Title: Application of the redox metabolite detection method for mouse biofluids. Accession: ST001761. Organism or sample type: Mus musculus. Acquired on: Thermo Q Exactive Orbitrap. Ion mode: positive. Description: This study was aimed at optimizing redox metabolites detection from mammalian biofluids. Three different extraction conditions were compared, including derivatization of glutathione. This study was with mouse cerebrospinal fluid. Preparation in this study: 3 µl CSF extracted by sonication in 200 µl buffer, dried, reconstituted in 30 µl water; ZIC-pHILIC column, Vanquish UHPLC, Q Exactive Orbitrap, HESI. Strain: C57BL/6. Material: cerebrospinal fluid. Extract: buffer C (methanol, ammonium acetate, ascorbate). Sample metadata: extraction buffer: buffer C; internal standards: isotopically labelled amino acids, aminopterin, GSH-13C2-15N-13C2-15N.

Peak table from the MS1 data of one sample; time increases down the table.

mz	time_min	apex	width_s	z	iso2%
823.295	19.85	1.7e4	15	-	-
864.784	19.88	5.3e4	42	-	-
853.791	19.88	3.6e4	41	-	-
887.266	19.88	2.6e4	12	-	-
476.198	19.88	1.9e4	59	-	-
189.148	19.88	1.8e4	6	-	-
84.044	19.88	1.8e4	18	-	-
637.779	19.90	2.9e4	20	-	-
79.021	19.90	2.6e4	42	-	-
576.409	19.90	2.0e4	11	-	-
690.762	19.93	3.5e4	17	-	-
856.265	19.93	1.8e4	20	-	-
193.159	19.93	1.4e4	18	-	-
524.836	19.96	3.5e4	60	-	-
838.714	19.96	2.6e4	14	-	-
268.103	19.96	2.2e4	18	-	-
551.812	19.98	4.9e4	38	-	-
87.044	19.98	2.1e4	12	-	-
531.815	20.01	5.9e4	17	-	-
136.076	20.01	2.0e4	18	-	-
785.734	20.01	2.0e4	15	-	-
615.795	20.01	1.9e4	12	-	-
604.794	20.03	3.0e4	21	-	-
774.743	20.03	2.7e4	18	-	-
676.770	20.03	2.4e4	18	-	-
251.047	20.03	2.0e4	27	-	-
142.006	20.03	1.9e4	30	-	-
444.851	20.06	3.7e4	18	-	-
550.814	20.06	3.1e4	15	-	-
692.747	20.06	2.4e4	12	-	-
150.091	20.06	1.8e4	42	-	-
166.086	20.06	1.4e4	15	-	-
148.025	20.06	1.3e4	12	-	-
484.843	20.08	7.0e4	21	-	-
418.871	20.08	4.6e4	36	-	-
590.806	20.08	3.5e4	12	-	-
358.880	20.08	2.8e4	23	-	-
272.914	20.08	2.0e4	15	-	-
570.809	20.08	1.9e4	11	-	-
145.122	20.08	1.7e4	21	-	-
